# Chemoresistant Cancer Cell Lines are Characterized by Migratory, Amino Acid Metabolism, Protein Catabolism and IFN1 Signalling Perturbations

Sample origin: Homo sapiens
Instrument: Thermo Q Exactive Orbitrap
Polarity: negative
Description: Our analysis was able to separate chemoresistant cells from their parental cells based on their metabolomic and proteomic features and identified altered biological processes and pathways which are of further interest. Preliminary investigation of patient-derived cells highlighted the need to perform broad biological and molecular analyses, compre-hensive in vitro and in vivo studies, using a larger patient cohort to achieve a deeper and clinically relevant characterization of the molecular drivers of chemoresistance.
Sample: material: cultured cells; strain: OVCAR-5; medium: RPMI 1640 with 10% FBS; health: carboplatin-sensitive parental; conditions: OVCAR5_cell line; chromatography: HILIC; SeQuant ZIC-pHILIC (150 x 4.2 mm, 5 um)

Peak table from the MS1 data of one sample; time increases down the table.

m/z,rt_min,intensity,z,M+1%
481.7282,15.14,4.4e5,-,-
629.0592,15.14,3.9e5,-,-
418.7543,15.14,3.6e5,-,-
368.7889,15.14,3.5e5,-,-
354.7814,15.14,3.3e5,-,-
101.0605,15.14,3.3e5,-,-
510.7069,15.14,3.2e5,-,-
590.6875,15.14,3.1e5,-,-
482.7252,15.15,1.5e6,-,-
289.9689,15.15,1.1e6,-,-
354.8290,15.15,8.1e5,-,-
686.0137,15.15,6.9e5,-,-
412.7888,15.15,6.9e5,-,-
470.7191,15.15,5.9e5,-,-
349.9245,15.15,4.0e5,-,-
429.8071,15.15,3.8e5,-,-
454.8097,15.15,3.8e5,-,-
87.0085,15.15,3.7e5,-,-
458.7482,15.15,3.7e5,-,-
390.7831,15.15,3.3e5,-,-
636.6404,15.15,3.3e5,-,-
430.7254,15.15,3.2e5,-,-
267.9868,15.17,1.7e6,-,-
472.7158,15.17,1.1e6,-,-
325.9456,15.17,6.4e5,-,-
359.8067,15.17,5.5e5,-,-
484.7229,15.17,5.1e5,-,-
199.8955,15.17,4.2e5,-,-
558.7117,15.17,4.1e5,-,-
192.8847,15.17,4.1e5,-,-
327.9424,15.17,3.7e5,-,-
162.9669,15.17,3.7e5,-,-
385.9009,15.17,3.2e5,-,-
232.0101,15.18,2.6e6,-,-
272.0036,15.18,1.0e6,-,-
347.9271,15.18,8.9e5,-,-
474.7527,15.18,7.2e5,-,-
624.6888,15.18,4.7e5,-,-
361.8037,15.18,4.4e5,-,-
467.7680,15.18,4.4e5,-,-
405.8851,15.18,3.8e5,-,-
152.8770,15.18,3.6e5,-,-
257.8540,15.18,3.5e5,-,-
269.9838,15.18,3.4e5,-,-
493.7474,15.18,3.4e5,-,-
426.7657,15.18,2.9e5,-,-
146.9829,15.20,2.6e6,-,-
628.0555,15.20,1.8e6,-,-
414.7577,15.20,1.7e6,-,-
421.7720,15.20,8.0e5,-,-
293.9853,15.20,6.7e5,-,-
311.9506,15.20,5.8e5,-,-
504.7297,15.20,5.8e5,-,-
154.9280,15.20,5.5e5,-,-
360.8057,15.20,5.3e5,-,-
607.0775,15.20,4.7e5,-,-
476.7515,15.20,4.3e5,-,-
600.6407,15.20,3.8e5,-,-
167.9605,15.20,3.8e5,-,-
487.7664,15.20,3.3e5,-,-
348.8420,15.21,6.1e5,-,-
612.7173,15.21,6.0e5,-,-
252.9465,15.21,5.6e5,-,-
650.0380,15.21,4.7e5,-,-
145.0561,15.21,3.6e5,-,-
132.9255,15.21,3.5e5,-,-
94.9220,15.23,9.2e5,-,-
465.7691,15.23,7.7e5,-,-
191.9857,15.23,4.6e5,-,-
253.9921,15.23,3.9e5,-,-
497.7568,15.23,3.4e5,-,-
164.9641,15.23,3.3e5,-,-
154.0118,15.24,1.9e6,-,-
189.9885,15.24,1.7e6,-,-
189.0045,15.24,1.2e6,-,-
302.5332,15.24,1.1e6,-,-
194.0043,15.24,1.0e6,-,-
626.6851,15.24,9.3e5,-,-
518.7239,15.24,8.7e5,-,-
137.0403,15.24,7.8e5,-,-
720.6991,15.24,7.4e5,-,-
548.7303,15.24,7.1e5,-,-
271.9258,15.24,6.9e5,-,-
193.0203,15.24,5.9e5,-,-
113.0354,15.24,4.1e5,-,-
144.9811,15.24,3.9e5,-,-
225.1607,15.24,3.7e5,-,-
391.7942,15.24,3.5e5,-,-
211.9703,15.26,1.3e6,-,-
269.9288,15.26,8.7e5,-,-
466.7672,15.26,7.4e5,-,-
203.0090,15.26,5.5e5,-,-
101.9888,15.26,5.0e5,-,-
684.7034,15.26,4.9e5,-,-
147.0547,15.26,4.8e5,-,-
532.7771,15.26,4.4e5,-,-
365.9401,15.26,3.8e5,-,-
374.9094,15.26,3.4e5,-,-
283.2638,15.26,3.3e5,-,-
419.7627,15.26,3.1e5,-,-
